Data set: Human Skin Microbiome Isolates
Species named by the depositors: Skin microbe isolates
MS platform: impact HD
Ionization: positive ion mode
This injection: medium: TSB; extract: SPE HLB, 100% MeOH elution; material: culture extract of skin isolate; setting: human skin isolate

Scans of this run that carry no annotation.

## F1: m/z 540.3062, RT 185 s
         质荷比         相对强度
-------------------------
    215.1210          999
    200.1201          405
    183.1282          148
    425.2701          148
    308.1845          136
    211.1256          134
    201.1044          133
     70.0293          119
    216.1246          118
    537.3012          105
     86.0634           94
    409.2362           90
    183.0917           84
    155.0941           79

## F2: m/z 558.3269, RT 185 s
         质荷比         相对强度
-------------------------
    263.1249          999
    360.1833          892
    361.1865          245
    264.1283          189
     70.0293           88
    171.1272           78
    126.0277           59
    195.0932           53
    199.1250           42
    229.1378           31
    362.1885           29
    167.0955           26
    166.0637           24
     98.0289           23

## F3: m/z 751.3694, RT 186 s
         质荷比         相对强度
-------------------------
    489.2312          999
    263.1250          829
    751.3688          804
    326.1609          582
    261.1091          551
    233.1122          344
    490.2341          301
    360.1837          294
    166.0639          286
    197.1093          277
    169.1117          247
    461.2356          211
    136.0499          180
    264.1284          150

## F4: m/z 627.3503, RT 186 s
         质荷比         相对强度
-------------------------
    383.2214          999
    229.1380          887
    286.1638          396
    155.0579          291
    384.2245          242
    217.1158          232
    627.3498          226
    245.1132          179
    230.1413          129
    337.2138          119
    530.2947           90
    365.2104           84
    183.1285           83
    287.1673           73

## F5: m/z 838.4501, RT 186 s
         质荷比         相对强度
-------------------------
    838.4493          999
    594.3243          696
    365.2099          504
    337.2139          497
    230.0969          287
    595.3270          234
    609.3406          166
    183.1288          123
    245.1134          114
    155.0580          113
    252.1197          102
    366.2134           96
    577.2976           87
    338.2172           86

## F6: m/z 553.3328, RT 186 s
         质荷比         相对强度
-------------------------
    263.1249          999
    360.1831          826
    326.1971          776
    229.1380          730
    200.1198          181
    327.2000          154
     70.0294          126
    230.1409           97
    126.0275           80
    195.0931           80
    171.1274           72
     86.0636           57
    183.1292           56
    201.1052           50

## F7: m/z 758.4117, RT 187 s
         质荷比         相对强度
-------------------------
    344.1725          999
    588.3020          355
    227.0859          262
    345.1755          196
    217.1159          178
    589.3049          140
    245.1125          128
    268.1517           97
    199.0886           90
    758.4116           87
    491.2469           71
    229.1016           58
    247.1139           49
    387.2316           45

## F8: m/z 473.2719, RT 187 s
         质荷比         相对强度
-------------------------
    229.1379          999
    217.1159          412
     70.0294          218
    230.1413          150
    120.0529          144
    245.1132          125
    183.1283           98
    376.2154           70
    218.1188           69
    263.1248           61
    473.2701           43
    279.1577           33
     86.0633           31
    211.1261           29

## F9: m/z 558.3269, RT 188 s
         质荷比         相对强度
-------------------------
    263.1250          999
    360.1832          864
    361.1863          233
    264.1282          187
    206.0990          130
     70.0294          101
    229.1376           83
    171.1269           73
    195.0930           50
    126.0277           47
    199.1247           46
    120.0527           40
    183.1286           34
    197.1092           33

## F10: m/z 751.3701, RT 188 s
         质荷比         相对强度
-------------------------
    344.1725          999
    263.1249          663
    489.2310          597
    751.3689          484
    326.1610          438
    217.1158          400
    245.1123          382
    360.1837          380
    227.0863          378
    261.1094          372
    197.1087          259
    588.3030          258
    233.1126          252
     70.0292          240

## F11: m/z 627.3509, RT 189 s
         质荷比         相对强度
-------------------------
    229.1380          999
    383.2215          952
    155.0578          564
    217.1157          482
    627.3502          446
    286.1636          378
    245.1131          344
    337.2139          343
    183.1284          291
    365.2101          258
    384.2240          234
    484.2884          233
    512.2833          196
    252.1193          166

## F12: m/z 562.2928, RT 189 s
         质荷比         相对强度
-------------------------
    263.1248          999
    264.1283          193
    120.0528          167
    536.2847          162
    226.1383          144
     70.0295          119
    326.1608          102
    166.0638          101
    217.1156           94
    373.2150           88
    206.0993           80
    229.1380           67
    209.0733           64
    245.1129           64

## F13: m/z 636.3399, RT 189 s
         质荷比         相对强度
-------------------------
    233.1120          999
    261.1091          710
    244.1136          535
    183.1283          372
    376.1786          278
     70.0294          267
    211.1259          256
    120.0529          250
    116.0423          241
    155.0576          214
    279.1211          209
    245.1150          188
    229.1374          182
    147.0517          175

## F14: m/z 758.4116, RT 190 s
         质荷比         相对强度
-------------------------
    344.1724          999
    588.3017          297
    227.0857          290
    217.1160          203
    345.1754          184
    245.1126          137
    589.3048          118
    268.1517          105
    199.0884          101
    758.4128           73
    229.1015           70
    491.2468           68
    229.1380           68
    247.1136           51

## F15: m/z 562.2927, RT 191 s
         质荷比         相对强度
-------------------------
    263.1249          999
    264.1283          195
    120.0529          174
    536.2851          165
    226.1380          136
     70.0291          127
    211.1252          100
    326.1602          100
    166.0638           99
    229.1378           97
    326.1961           94
    373.2157           93
    183.1285           91
    217.1163           90

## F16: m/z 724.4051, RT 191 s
         质荷比         相对强度
-------------------------
    480.2777          999
    365.2102          992
    337.2141          881
    724.4046          439
    481.2808          304
    183.1283          287
    155.0580          230
    366.2133          228
    245.1129          220
    252.1196          215
    217.1160          190
    609.3397          182
    338.2164          176
    211.1257          167

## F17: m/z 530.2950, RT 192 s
         质荷比         相对强度
-------------------------
    229.1379          999
    155.0579          474
    127.0597          361
    230.1411          157
     70.0293          120
    120.0528           81
    284.1266           78
    156.0611           49
    302.1381           49
    183.1285           45
    217.1158           43
    274.1416           35
    128.0623           30
    376.2148           28

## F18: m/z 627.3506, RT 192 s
         质荷比         相对强度
-------------------------
    229.1381          999
    383.2215          940
    286.1637          409
    155.0578          365
    627.3499          358
    217.1160          253
    384.2251          228
    245.1131          203
    337.2143          159
    230.1409          142
    183.1286          118
    365.2100          115
     70.0293           91
    530.2945           89

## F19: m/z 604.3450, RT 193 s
         质荷比         相对强度
-------------------------
    166.0387          999
    211.1259          756
    183.1284          754
    279.1314          733
    229.1379          400
    326.1966          289
    251.1358          249
    261.1187          225
    376.1898          218
    110.0420          203
    489.2772          179
    249.1190          172
    116.0420          161
    277.1167          153

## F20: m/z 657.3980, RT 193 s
         质荷比         相对强度
-------------------------
    360.1833          999
    263.1250          478
    361.1864          247
    199.1249          136
    171.1274           81
    264.1283           78
    197.1089           49
    459.2556           46
    195.0935           31
    169.1113           31
    362.1891           29
    126.0278           28
     70.0294           24
    296.1849           22

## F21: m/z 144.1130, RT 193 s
         质荷比         相对强度
-------------------------
    144.1131          999
     74.0252          680
    113.0007           71

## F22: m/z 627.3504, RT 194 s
         质荷比         相对强度
-------------------------
    229.1379          999
    383.2216          813
    155.0582          396
    286.1637          389
    627.3509          319
    217.1160          278
    337.2136          218
    384.2247          204
    245.1130          184
    183.1288          159
    230.1413          158
    365.2102          129
     70.0294          124
    326.1980          112

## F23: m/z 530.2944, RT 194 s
         质荷比         相对强度
-------------------------
    229.1381          999
    155.0579          457
    127.0595          315
    230.1406          165
     70.0294          157
    120.0528          112
    183.1288          111
    217.1159           88
    284.1251           70
     86.0635           69
    181.0290           66
    245.1143           56
    156.0603           53
    302.1393           44

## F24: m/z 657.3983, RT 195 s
         质荷比         相对强度
-------------------------
    360.1832          999
    263.1248          479
    361.1863          246
    199.1247          142
    264.1280           81
    171.1271           78
    197.1088           49
    459.2552           43
    169.1114           32
    195.0930           31
    362.1890           30
    126.0279           24
     70.0293           24
    298.2004           21

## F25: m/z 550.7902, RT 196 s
         质荷比         相对强度
-------------------------
    230.0968          999
    337.2140          364
    365.2101          261
    136.0498          210
    183.1286          197
    235.1279          179
    155.0579          148
    213.0689          146
    217.1160          142
    231.1001          126
    252.1196          115
    245.1131          112
     70.0293          108
    263.1249           99

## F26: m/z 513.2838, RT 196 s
         质荷比         相对强度
-------------------------
    245.0985          999
    455.2610          313
    171.1272          305
    342.1721          272
    472.2878          145
    120.0528          144
    217.1158          141
    427.2643          136
    246.1021          131
     70.0293          113
    456.2640           96
    358.2041           94
    199.1246           88
    195.0930           74

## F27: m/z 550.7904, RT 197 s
         质荷比         相对强度
-------------------------
    230.0968          999
    439.2861          392
    337.2131          380
    183.1283          333
    365.2098          258
    136.0496          235
    211.1257          214
    235.1277          177
     70.0293          158
    213.0691          157
    217.1157          153
    231.0992          141
    155.0578          140
    245.1129          131

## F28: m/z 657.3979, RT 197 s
         质荷比         相对强度
-------------------------
    360.1831          999
    263.1249          508
    361.1862          257
    199.1248          144
    171.1275           80
    264.1282           75
    197.1090           50
    459.2550           44
    195.0934           37
    362.1885           33
    169.1113           32
     70.0292           31
    126.0277           28
    298.2009           25

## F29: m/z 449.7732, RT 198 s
         质荷比         相对强度
-------------------------
    430.2510          999
     86.0636          686
    342.1718          554
     70.0292          430
    116.0421          411
    231.1535          402
    171.1274          400
    120.0529          370
    245.1129          369
    217.1160          348
    183.1283          317
    431.2537          301
    413.2238          280
    278.1424          264

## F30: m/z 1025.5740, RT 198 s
         质荷比         相对强度
-------------------------
   1025.5734          999
    827.4344          586
    682.3944          567
    583.3232          359
    828.4340          282
    781.4641          238
    683.3971          223
    455.2614          148
    829.4385          125
    584.3241          121
    554.3328          114
    782.4648          113
    342.1726          101
    926.5035           97
